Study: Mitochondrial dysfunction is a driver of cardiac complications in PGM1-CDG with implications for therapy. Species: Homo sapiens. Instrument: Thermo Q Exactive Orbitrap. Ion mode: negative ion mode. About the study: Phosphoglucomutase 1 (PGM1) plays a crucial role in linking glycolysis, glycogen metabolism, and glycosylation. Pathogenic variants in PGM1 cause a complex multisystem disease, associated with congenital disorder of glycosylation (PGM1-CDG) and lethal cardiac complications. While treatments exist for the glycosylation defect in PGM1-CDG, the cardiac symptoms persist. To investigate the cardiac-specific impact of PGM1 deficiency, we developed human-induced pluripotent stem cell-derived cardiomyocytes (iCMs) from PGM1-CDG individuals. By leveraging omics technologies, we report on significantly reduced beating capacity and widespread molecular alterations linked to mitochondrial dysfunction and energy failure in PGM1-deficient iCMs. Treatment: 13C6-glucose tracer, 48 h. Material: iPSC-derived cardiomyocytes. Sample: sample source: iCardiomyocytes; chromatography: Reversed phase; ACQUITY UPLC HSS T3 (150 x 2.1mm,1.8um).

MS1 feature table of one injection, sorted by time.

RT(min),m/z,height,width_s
14.64,116.929,1.6e7,9
14.64,103.040,4.7e6,10
14.64,127.077,3.9e6,30
14.64,145.051,2.6e6,42
14.64,201.077,7.2e5,27
14.64,200.859,6.8e5,32
14.68,171.067,1.2e6,46
14.71,194.928,1.0e7,5
14.71,155.072,5.9e6,17
14.71,88.988,5.0e6,9
14.71,173.082,4.3e6,15
14.71,111.082,3.2e6,11
14.71,98.956,2.6e6,9
14.71,196.886,2.3e6,10
14.73,115.039,6.6e5,3
14.73,174.938,5.1e5,12
14.73,141.016,4.7e5,3
14.74,216.909,3.6e6,18
14.74,259.839,2.3e6,9
14.74,131.072,1.4e6,42
14.74,159.066,1.1e6,85
14.74,196.923,1.1e6,9
14.74,200.945,5.5e5,29
14.74,97.960,5.5e5,13
14.74,332.190,5.2e5,26
14.75,194.928,1.2e7,6
14.75,98.956,3.1e6,9
14.75,178.963,1.0e6,23
14.75,98.965,6.0e5,12
14.75,187.061,5.6e5,50
14.75,314.877,4.8e5,10
14.80,116.929,1.6e7,9
14.80,133.014,1.1e7,5
14.80,127.077,4.2e6,8
14.80,141.056,1.6e6,35
14.80,118.942,7.2e5,22
14.82,101.025,4.6e6,174
14.84,285.963,1.5e6,12
14.84,184.986,8.6e5,17
14.85,109.066,5.8e5,25
14.85,160.044,5.3e5,16
14.86,187.996,5.2e6,15
14.86,153.056,4.4e6,23
14.87,133.014,1.0e7,7
14.87,205.035,3.4e6,22
14.87,287.921,6.7e5,12
14.90,88.988,7.5e6,21
14.92,172.001,2.0e6,12
14.92,113.061,1.3e6,33
14.92,284.111,6.2e5,19
14.93,214.181,5.0e6,35
14.95,302.033,4.9e5,19
14.96,130.944,9.7e6,10
14.97,156.067,1.1e6,38
14.99,402.995,8.2e5,17
15.00,133.014,9.4e6,5
15.00,115.040,8.9e6,52
15.01,130.944,9.9e6,3
15.03,280.159,1.7e6,26
15.04,135.021,1.0e6,15
15.05,155.072,8.1e6,38
15.05,127.077,4.5e6,28
15.05,147.030,3.4e6,67
15.07,133.014,9.8e6,16
15.07,173.082,6.9e6,35
15.07,260.150,5.7e5,91
15.10,119.035,4.6e6,23
15.11,111.082,4.5e6,35
15.11,129.092,9.4e5,33
15.11,156.075,7.6e5,40
15.12,145.062,6.8e5,63
15.14,130.944,1.2e7,9
15.14,200.129,1.6e6,63
15.14,99.007,7.5e5,56
15.14,177.041,6.3e5,24
15.14,186.974,5.3e5,41
15.15,103.040,5.1e6,124
15.15,119.035,4.8e6,4
15.15,132.924,3.5e6,38
15.15,96.970,2.8e6,102
15.15,108.996,1.4e6,51
15.15,181.010,5.5e5,41
15.16,116.921,3.2e6,31
15.18,130.944,1.2e7,9
15.18,97.030,5.3e5,20
15.19,145.087,8.9e6,8
15.19,185.009,3.6e6,20
15.20,113.022,1.5e6,61
15.25,145.087,1.3e7,3
15.25,172.958,2.0e6,44
15.26,227.090,4.9e5,34
15.28,223.020,1.5e6,61
15.29,145.087,1.6e7,8
15.29,175.098,8.0e6,35
15.29,94.981,2.6e6,56
15.30,155.002,5.9e6,38
15.30,161.082,7.8e5,41
15.30,135.021,7.3e5,8
15.35,141.019,5.0e5,3
15.36,133.014,7.6e6,17
15.37,130.944,1.0e7,5
15.37,127.077,4.2e6,17
15.38,116.921,3.3e6,18
15.38,136.077,6.4e5,240
15.40,352.158,6.4e5,37
15.41,155.002,5.7e6,15
15.42,143.035,8.2e6,5
15.42,135.021,6.2e5,5
15.43,145.087,1.5e7,7
15.43,119.035,4.5e6,6
15.44,130.944,1.2e7,15
15.44,165.020,4.7e5,21
15.48,143.035,1.2e7,4
15.49,175.016,7.2e5,3
15.49,135.021,5.1e5,6
15.52,130.944,1.1e7,6
15.54,145.087,1.6e7,16
15.56,175.016,1.4e6,4
15.57,119.035,4.1e6,8
15.59,208.134,2.8e6,103
15.60,116.929,1.6e7,5
15.60,173.009,5.9e6,9
15.60,177.023,1.2e6,16
15.60,178.026,9.0e5,16
15.60,130.023,4.8e5,17
15.61,129.020,2.3e6,24
15.62,176.019,7.6e5,17
15.65,143.035,1.3e7,2
15.65,173.009,6.2e6,5
15.65,200.093,3.5e6,27
15.66,130.944,1.1e7,9
15.66,193.027,1.7e6,5
15.66,85.030,8.2e5,98
15.68,143.035,1.4e7,7
15.68,133.014,5.8e6,8
15.68,119.035,4.6e6,4
15.69,99.045,3.3e6,27
15.72,173.009,4.6e6,3
15.73,195.033,3.3e6,5
15.73,135.021,5.0e5,6
15.74,191.020,5.8e6,5
15.74,196.037,3.3e6,4
15.76,268.119,7.5e6,27
15.76,426.022,3.5e6,18
15.76,116.921,3.2e6,45
15.76,170.119,2.8e6,133
15.76,186.114,1.3e6,34
15.76,210.150,8.2e5,67
15.76,259.203,4.8e5,55
15.77,431.039,3.5e6,19
15.79,193.027,9.5e6,5
15.79,194.030,5.5e6,5
15.80,345.008,2.4e6,27
15.81,155.072,6.6e6,26
15.81,133.014,5.5e6,9
15.82,130.944,1.1e7,12
15.84,99.082,5.6e5,72
15.87,141.017,1.6e7,6
15.87,116.929,1.5e7,8
15.92,121.030,6.3e6,9
15.95,116.929,1.5e7,2
15.95,197.040,1.1e7,20
15.95,130.944,1.0e7,2
15.95,114.019,1.7e6,20
15.95,115.022,1.5e6,20
15.95,269.122,9.5e5,27
15.95,116.026,6.2e5,20
15.96,111.009,2.1e6,26
15.96,112.012,1.3e6,20
15.97,113.016,1.8e6,19
15.98,286.239,5.6e5,54
16.01,121.030,1.0e7,5
16.02,175.061,1.3e7,9
16.04,116.929,1.4e7,7
16.08,121.030,1.1e7,15
16.10,175.061,1.5e7,2
16.12,175.061,1.5e7,13
16.12,115.040,4.5e6,4
16.14,116.929,1.5e7,4
16.14,155.002,4.0e6,12
16.22,141.017,1.6e7,5
16.22,130.944,1.2e7,10
16.22,197.040,4.1e6,8
16.28,172.098,3.2e6,43
16.29,116.929,1.6e7,3
16.36,195.033,5.6e6,9
16.37,141.017,1.5e7,8
16.37,130.944,1.2e7,9
16.37,131.072,1.8e6,47
16.38,214.145,6.0e5,76
16.39,100.934,5.9e6,101
16.40,157.087,5.8e6,6
16.40,119.035,4.2e6,7
16.40,155.002,3.6e6,244
16.45,159.103,8.2e6,9
16.46,157.087,7.6e6,13
16.46,180.103,5.2e5,75
16.47,100.934,5.7e6,6
16.48,141.017,1.4e7,9
16.51,159.103,1.3e7,3
